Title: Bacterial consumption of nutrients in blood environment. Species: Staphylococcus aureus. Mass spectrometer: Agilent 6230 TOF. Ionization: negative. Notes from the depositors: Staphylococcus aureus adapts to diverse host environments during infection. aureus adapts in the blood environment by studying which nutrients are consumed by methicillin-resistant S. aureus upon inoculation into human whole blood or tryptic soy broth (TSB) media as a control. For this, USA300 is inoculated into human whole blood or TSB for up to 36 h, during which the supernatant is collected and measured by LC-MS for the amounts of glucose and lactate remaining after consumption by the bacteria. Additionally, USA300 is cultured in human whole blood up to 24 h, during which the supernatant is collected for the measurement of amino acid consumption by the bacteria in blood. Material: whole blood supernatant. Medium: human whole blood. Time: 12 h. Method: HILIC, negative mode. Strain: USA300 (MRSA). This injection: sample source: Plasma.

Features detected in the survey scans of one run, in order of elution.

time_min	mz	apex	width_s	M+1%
3.30	256.057	7.6e3	9	-
3.30	296.891	6.1e3	11	-
3.32	420.130	1.1e4	22	-
3.32	187.008	1.0e4	14	-
3.32	283.071	6.9e3	27	-
3.32	177.038	6.0e3	32	-
3.34	824.553	1.0e4	15	-
3.34	204.984	8.9e3	6	-
3.34	169.834	7.7e3	72	-
3.34	253.034	6.8e3	8	-
3.35	282.975	1.6e4	29	-
3.35	628.176	1.1e4	12	-
3.35	284.968	9.0e3	12	-
3.35	167.836	6.7e3	64	-
3.37	175.036	8.6e3	16	-
3.37	72.993	7.3e3	73	-
3.37	224.510	6.2e3	7	-
3.39	823.553	1.9e4	13	-
3.39	144.032	1.8e4	87	-
3.39	602.142	1.1e4	17	37
3.39	328.184	8.8e3	55	-
3.39	190.020	8.0e3	30	-
3.39	298.088	6.3e3	36	-
3.40	269.129	1.4e4	101	-
3.40	219.053	8.5e3	19	-
3.40	242.088	8.3e3	12	-
3.40	363.111	7.0e3	18	-
3.40	961.011	6.6e3	13	-
3.42	939.029	6.6e3	16	-
3.44	137.891	1.8e4	72	-
3.44	721.095	1.6e4	16	26
3.44	240.098	1.4e4	91	-
3.44	659.095	1.3e4	16	-
3.44	819.072	1.2e4	15	-
3.44	841.053	1.1e4	16	-
3.44	617.154	1.1e4	18	-
3.44	221.902	1.1e4	72	-
3.44	699.115	1.1e4	14	-
3.44	566.157	1.0e4	17	-
3.44	239.035	9.6e3	14	-
